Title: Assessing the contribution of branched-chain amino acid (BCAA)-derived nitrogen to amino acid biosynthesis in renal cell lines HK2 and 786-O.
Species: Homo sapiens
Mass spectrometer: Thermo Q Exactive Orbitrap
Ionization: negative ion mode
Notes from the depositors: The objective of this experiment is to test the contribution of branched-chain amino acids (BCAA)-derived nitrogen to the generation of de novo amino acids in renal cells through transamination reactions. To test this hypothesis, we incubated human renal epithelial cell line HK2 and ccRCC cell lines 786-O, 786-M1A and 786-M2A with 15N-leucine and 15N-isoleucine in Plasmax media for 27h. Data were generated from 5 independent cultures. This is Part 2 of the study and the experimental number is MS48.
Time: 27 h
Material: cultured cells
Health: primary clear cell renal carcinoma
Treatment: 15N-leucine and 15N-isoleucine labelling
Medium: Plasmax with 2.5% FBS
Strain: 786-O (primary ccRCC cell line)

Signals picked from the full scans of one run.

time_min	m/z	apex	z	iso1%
15.15	174.954	2.0e5	-	-
15.15	99.926	1.4e5	-	-
15.15	281.150	1.3e5	-	-
15.18	232.924	3.8e5	-	-
15.18	115.003	1.0e5	-	-
15.20	169.098	1.2e5	-	-
15.22	98.967	1.2e5	-	-
15.24	123.902	5.2e5	-	-
15.26	156.943	5.7e5	-	-
15.26	164.035	1.7e5	-	-
15.28	96.960	1.4e5	-	-
15.28	156.066	5.5e4	-	-
15.35	268.739	4.9e4	-	-
15.37	144.975	4.2e5	-	-
15.37	78.959	2.5e5	-	-
15.44	85.029	2.4e5	-	-
15.48	78.919	1.9e5	-	-
15.50	294.179	6.1e4	-	-
15.52	219.143	4.9e4	-	-
15.54	85.029	2.4e5	-	-
15.57	123.902	5.5e5	-	-
15.57	80.917	2.2e5	-	-
15.57	125.900	2.1e5	-	-
15.59	129.092	5.3e5	-	-
15.59	78.959	2.5e5	-	-
15.59	76.970	2.2e5	-	-
15.59	233.924	5.5e4	-	-
15.61	78.919	1.9e5	-	-
15.63	117.928	3.3e5	-	-
15.63	102.056	2.5e5	-	-
15.63	89.024	2.1e5	-	-
15.63	134.894	1.1e5	-	-
15.63	194.896	4.9e4	-	-
15.69	156.943	6.4e5	-	-
15.72	144.975	4.8e5	-	-
15.74	80.917	2.3e5	-	-
15.74	78.959	2.0e5	-	-
15.78	129.092	6.0e5	-	-
15.78	85.029	2.2e5	-	-
15.82	98.024	2.5e5	-	-
15.84	94.993	5.4e5	-	-
15.89	121.029	6.8e5	-	-
15.89	78.959	2.1e5	-	-
15.89	346.844	1.1e5	-	-
15.97	156.943	6.8e5	-	-
15.97	125.900	1.8e5	-	-
15.99	94.993	5.6e5	-	-
16.01	322.861	5.7e4	-	-
16.08	129.092	5.7e5	-	-
16.08	134.894	1.7e5	-	-
16.10	125.900	1.7e5	-	-
16.12	95.980	3.4e5	-	-
16.12	76.970	2.1e5	-	-
16.14	144.975	5.6e5	-	-
16.14	142.917	1.8e5	-	-
16.14	190.918	7.1e4	-	-
16.14	219.142	4.7e4	-	-
16.16	388.834	6.3e4	-	-
16.19	452.808	5.8e4	-	-
16.21	494.798	4.7e4	-	-
16.23	78.959	1.9e5	-	-
16.27	98.024	2.5e5	-	-
16.27	164.939	7.9e4	-	-
16.29	165.894	4.8e4	-	-
16.32	414.846	4.6e4	-	-
16.34	89.024	2.0e5	-	-
16.36	125.900	2.0e5	-	-
16.36	76.970	1.9e5	-	-
16.36	155.946	5.9e4	-	-
16.38	145.123	2.1e5	-	-
16.38	78.959	1.7e5	-	-
16.40	144.975	5.8e5	-	-
16.47	156.943	7.9e5	-	-
16.47	96.977	2.5e5	-	-
16.47	256.890	8.8e4	-	-
16.49	94.993	6.7e5	-	-
16.49	89.024	2.0e5	-	-
16.51	165.040	3.2e5	-	-
16.53	76.970	2.0e5	-	-
16.57	156.943	7.8e5	-	-
16.57	98.024	2.6e5	-	-
16.57	125.900	1.8e5	-	-
16.59	80.917	2.4e5	-	-
16.59	308.882	7.0e4	-	-
16.61	134.961	2.2e5	-	-
16.61	255.900	6.1e4	-	-
16.70	156.943	8.1e5	-	-
16.70	117.928	2.9e5	-	-
16.72	235.904	5.1e4	-	-
16.74	92.021	1.7e5	-	-
16.79	129.092	5.8e5	-	-
16.85	83.036	5.6e4	-	-
16.91	84.009	6.4e5	-	-
16.94	94.993	7.7e5	-	-
16.94	76.970	2.0e5	-	-
16.94	78.919	1.9e5	-	-
16.98	85.029	2.3e5	-	-
17.00	414.846	6.5e4	-	-
17.02	89.024	2.1e5	-	-
17.02	125.900	1.9e5	-	-
17.04	76.970	1.9e5	-	-
17.04	361.864	7.0e4	-	-
17.06	94.993	8.1e5	-	-
17.06	94.964	1.2e5	-	-
17.08	447.832	5.8e4	-	-
17.08	320.873	5.2e4	-	-
17.11	120.972	1.9e5	-	-
17.11	78.959	1.3e5	-	-
17.11	172.970	9.2e4	-	-
17.13	146.965	7.4e5	-	-
17.13	121.029	6.9e5	-	-
17.13	117.928	2.4e5	-	-
17.13	219.186	8.8e4	-	-
17.13	160.949	6.5e4	-	-
17.13	341.868	6.3e4	-	-
17.17	80.012	3.2e5	-	-
17.17	118.009	8.0e4	-	-
17.21	140.978	4.6e5	-	-
17.21	96.009	1.9e5	-	-
17.21	467.828	6.0e4	-	-
17.23	129.092	5.5e5	-	-
17.23	520.810	4.8e4	-	-
17.26	125.900	2.1e5	-	-
17.26	479.820	5.8e4	-	-
17.28	123.902	6.3e5	-	-
17.28	169.849	5.3e5	-	-
17.28	115.040	2.4e5	-	-
17.28	92.021	1.7e5	-	-
17.28	160.849	5.5e4	-	-
17.30	167.851	4.1e5	-	-
17.30	101.981	3.1e5	-	-
17.30	125.900	1.9e5	-	-
17.30	134.985	1.1e5	-	-
17.30	556.804	9.6e4	-	-
17.30	715.750	7.1e4	-	-
17.32	96.988	7.1e5	-	-
17.32	180.957	1.7e5	-	-
17.32	136.962	1.4e5	-	-
17.32	180.951	7.6e4	-	-
17.32	130.963	7.2e4	-	-
17.32	160.936	5.5e4	-	-
17.34	105.936	8.3e5	-	-
17.34	107.934	4.5e5	-	-
17.36	158.944	3.7e5	-	-
17.36	123.970	2.6e5	-	-
17.36	306.897	2.4e5	-	-
17.36	246.929	2.2e5	-	-
17.36	118.951	1.9e5	-	-
17.36	140.965	1.6e5	-	-
17.36	162.935	1.5e5	-	-
17.36	82.973	1.2e5	-	-
17.36	130.095	7.9e4	-	-
17.36	100.992	7.3e4	-	-
17.38	224.915	5.2e5	-	-
17.38	100.001	4.3e5	-	-
17.40	196.935	3.3e5	-	-
17.40	200.957	2.1e5	-	-
17.40	85.986	1.9e5	-	-
17.40	180.926	1.6e5	-	-
17.42	162.966	6.0e5	-	-
17.42	500.814	3.5e5	-	-
17.42	330.880	2.6e5	-	-
17.42	286.890	1.9e5	-	-
17.42	258.908	1.8e5	-	-
17.42	166.949	1.7e5	-	-
17.44	162.980	4.7e5	-	-
17.44	355.901	4.5e5	-	-
17.44	228.965	3.9e5	-	-
17.44	100.996	3.3e5	-	-
17.44	576.801	3.0e5	-	-
17.44	122.962	2.6e5	-	-
17.44	470.837	2.3e5	-	-
17.44	142.982	1.3e5	-	-
17.44	180.970	1.3e5	-	-
17.44	122.981	1.3e5	-	-
17.44	306.921	1.2e5	-	-
17.44	91.996	8.4e4	-	-
17.47	364.872	8.2e5	-	-
17.47	394.850	7.9e5	-	-
17.47	145.978	5.2e5	-	-
17.47	294.920	4.2e5	-	-
17.47	184.959	3.1e5	-	-
17.47	162.950	3.0e5	-	-
17.47	227.947	2.3e5	-	-
17.47	403.876	2.3e5	-	-
17.47	591.817	2.2e5	-	-
17.47	334.960	1.3e5	-	-
17.47	163.994	1.0e5	-	-
17.47	356.885	1.0e5	-	-
17.47	231.942	7.9e4	-	-
17.49	526.825	8.8e5	-	-
17.49	84.990	8.7e5	-	-
17.49	397.859	8.5e5	-	-
17.49	489.852	8.1e5	-	-
17.49	666.279	6.9e5	2	69
17.49	555.824	6.8e5	-	-
17.49	400.845	5.9e5	-	-
17.49	303.909	5.6e5	-	-
17.49	522.862	5.6e5	-	-
17.49	82.974	4.4e5	-	-
17.49	381.879	4.3e5	-	-
17.49	370.871	4.3e5	-	-
17.49	621.813	4.1e5	-	-
17.49	537.831	3.6e5	-	-
17.49	399.883	3.2e5	-	-
17.49	454.351	2.8e5	-	-
17.49	352.862	2.8e5	-	-
17.49	372.892	1.5e5	-	-
17.49	321.914	1.5e5	-	-
17.49	199.955	1.4e5	-	-
17.49	480.851	1.3e5	-	-
17.49	79.865	7.0e4	-	-
17.51	601.804	8.3e5	-	-
17.51	408.882	7.7e5	-	-
17.51	613.297	6.9e5	-	-
17.51	311.891	6.9e5	-	-
17.51	388.887	6.5e5	-	-
17.51	450.841	5.6e5	-	-
17.51	686.275	5.5e5	-	-
17.51	588.834	3.9e5	-	-
17.51	383.888	3.8e5	-	-
17.51	264.908	3.7e5	-	-
17.51	674.796	3.7e5	-	-
17.51	739.258	3.6e5	-	-
17.51	732.091	3.3e5	-	-
17.51	580.311	3.1e5	2	41
17.51	323.904	2.8e5	-	-
17.51	363.886	2.6e5	-	-
17.51	191.950	2.6e5	-	-
17.51	354.924	2.0e5	-	-
17.51	271.937	1.4e5	-	-
17.53	150.962	8.2e5	-	-
17.53	560.315	6.9e5	2	95
17.53	431.867	6.6e5	-	-
17.53	643.795	6.1e5	-	-
17.53	417.855	6.1e5	-	-
17.53	633.294	6.0e5	2	62
17.53	568.831	6.0e5	-	-
17.53	707.769	5.7e5	-	-
17.53	696.777	5.7e5	-	-
17.53	230.947	5.1e5	-	-
17.53	574.819	5.0e5	-	-
17.53	719.262	3.9e5	-	-
17.53	183.983	3.9e5	-	-
17.53	142.996	3.2e5	-	-
17.53	146.979	3.1e5	-	-
17.53	134.973	3.1e5	-	-
17.53	290.932	2.9e5	-	-
17.53	715.753	2.5e5	-	-
17.53	100.219	2.4e5	-	-
17.53	311.929	1.3e5	-	-
17.53	147.962	8.8e4	-	-
17.55	100.001	7.4e5	-	-
17.55	102.990	7.3e5	-	-
17.55	99.006	5.7e5	-	-
17.55	293.919	4.2e5	-	-
17.55	523.819	3.9e5	-	-
17.55	166.949	3.3e5	-	-
17.55	436.844	3.3e5	-	-
17.55	228.968	3.2e5	-	-
17.55	503.823	3.2e5	-	-
17.55	257.922	2.8e5	-	-
17.55	124.983	2.8e5	-	-
17.55	244.963	2.5e5	-	-
17.55	340.908	2.4e5	-	-
17.55	83.726	2.3e5	-	-
17.55	188.913	2.3e5	-	-
17.55	294.851	1.3e5	-	-
17.55	294.955	1.1e5	-	-
17.55	188.966	1.1e5	-	-
17.57	434.843	7.5e5	-	-
17.57	640.778	7.3e5	-	-
17.57	164.977	7.0e5	-	-
17.57	462.868	5.8e5	-	-
17.57	294.886	5.5e5	-	-
17.57	609.788	4.8e5	-	-
17.57	662.772	4.7e5	-	-
17.57	208.953	4.0e5	-	-
17.57	124.971	3.9e5	-	-
17.57	206.945	3.4e5	-	-
17.57	128.980	2.8e5	-	-
17.57	138.998	2.7e5	-	-
17.57	652.815	2.7e5	-	-
17.57	288.886	2.4e5	-	-
17.57	425.842	1.2e5	-	-
17.57	219.180	1.0e5	-	-
17.57	257.930	8.2e4	-	-
17.59	693.760	8.7e5	1	16
17.59	726.747	8.5e5	-	-
17.59	746.743	5.3e5	-	-
17.59	211.952	4.5e5	-	-
17.59	187.955	3.5e5	-	-
17.59	486.854	3.3e5	-	-
17.59	359.891	3.1e5	-	-
17.59	93.001	3.0e5	-	-
17.59	568.302	2.8e5	-	-
17.59	162.979	2.6e5	-	-
17.59	165.973	2.5e5	-	-
17.59	651.781	2.5e5	-	-
17.59	621.284	2.4e5	2	112
17.59	286.924	2.3e5	-	-
17.59	396.860	2.3e5	-	-
17.59	180.960	2.1e5	-	-
17.59	484.830	2.0e5	-	-
17.59	205.965	1.3e5	-	-
17.59	213.970	1.1e5	-	-
17.59	142.982	1.1e5	-	-
17.59	163.017	8.7e4	-	-
17.61	101.989	7.8e5	-	-
17.61	461.836	7.3e5	-	-
17.61	587.795	5.8e5	-	-
17.61	184.964	5.4e5	-	-
17.61	123.971	4.8e5	-	-
17.61	681.751	4.5e5	-	-
17.61	392.880	3.8e5	-	-
17.61	465.834	3.5e5	-	-
17.61	253.927	3.0e5	-	-
17.61	505.826	2.3e5	-	-
17.61	379.889	2.3e5	-	-
17.61	736.734	2.2e5	-	-
17.61	228.892	1.7e5	-	-
17.61	534.813	1.3e5	-	-
17.61	100.979	7.6e4	-	-
17.64	668.762	8.3e5	-	-
17.64	302.890	7.4e5	-	-
17.64	409.356	6.0e5	-	-
17.64	648.766	5.4e5	-	-
17.64	376.370	3.9e5	-	-
17.64	498.844	3.0e5	-	-
17.64	712.750	2.8e5	-	-
17.64	122.963	2.8e5	-	-
17.66	606.788	7.0e5	-	-
17.66	356.374	5.4e5	-	-
17.66	575.787	4.8e5	-	-
17.66	636.756	4.8e5	-	-
17.66	432.872	4.0e5	-	-
17.66	469.823	3.9e5	-	-
17.66	595.783	3.4e5	-	-
17.66	670.759	3.3e5	-	-
17.66	405.847	2.7e5	-	-
17.66	701.748	2.6e5	-	-
17.66	166.936	2.5e5	-	-
17.66	184.959	2.2e5	-	-
17.66	342.882	2.2e5	-	-
17.66	100.997	2.0e5	-	-
17.66	94.982	1.1e5	-	-
17.68	312.894	4.7e5	-	-
17.68	684.736	4.3e5	-	-
17.68	378.864	3.8e5	-	-
17.68	417.342	2.9e5	-	-
17.68	372.846	2.3e5	-	-
17.68	266.929	2.3e5	-	-
17.68	399.862	2.1e5	-	-
17.68	728.725	1.9e5	-	-
17.68	372.859	1.6e5	-	-
17.68	625.765	1.6e5	-	-
17.68	583.774	9.1e4	-	-
17.70	410.835	5.2e5	-	-
17.70	326.908	4.8e5	-	-
17.70	622.761	3.8e5	-	-
17.70	100.982	3.5e5	-	-
17.70	477.810	3.5e5	-	-
17.70	391.842	2.8e5	-	-
17.70	418.857	2.4e5	-	-
17.70	580.769	2.1e5	-	-
17.70	169.968	1.8e5	-	-
17.70	161.952	1.8e5	-	-
17.70	350.893	1.7e5	-	-
17.70	686.732	1.5e5	-	-
17.70	412.831	1.4e5	-	-
17.72	184.929	8.4e5	-	-
17.72	660.717	5.6e5	-	-
17.72	371.846	5.6e5	-	-
17.72	206.928	5.2e5	-	-
17.72	161.957	3.7e5	-	-
17.72	594.745	3.4e5	-	-
17.72	472.832	2.8e5	-	-
17.72	556.750	2.4e5	-	-
17.72	364.361	2.0e5	-	-
17.72	117.963	1.8e5	-	-
17.72	198.962	1.8e5	-	-
17.72	262.915	1.7e5	-	-
17.72	184.935	1.6e5	-	-
17.72	494.815	1.4e5	-	-
17.72	415.836	7.3e4	-	-
17.74	118.957	8.7e5	-	-
17.74	359.870	8.2e5	-	-
17.74	554.753	8.1e5	-	-
17.74	293.898	7.8e5	-	-
17.74	187.934	6.3e5	-	-
17.74	272.900	6.2e5	-	-
17.74	286.916	5.8e5	-	-
17.74	532.772	4.9e5	-	-
17.74	220.944	4.1e5	-	-
17.74	253.905	3.7e5	-	-
17.74	344.862	3.4e5	-	-
17.74	375.844	3.3e5	-	-
17.74	309.872	3.1e5	-	-
17.74	384.815	2.9e5	-	-
17.74	450.816	2.5e5	-	-
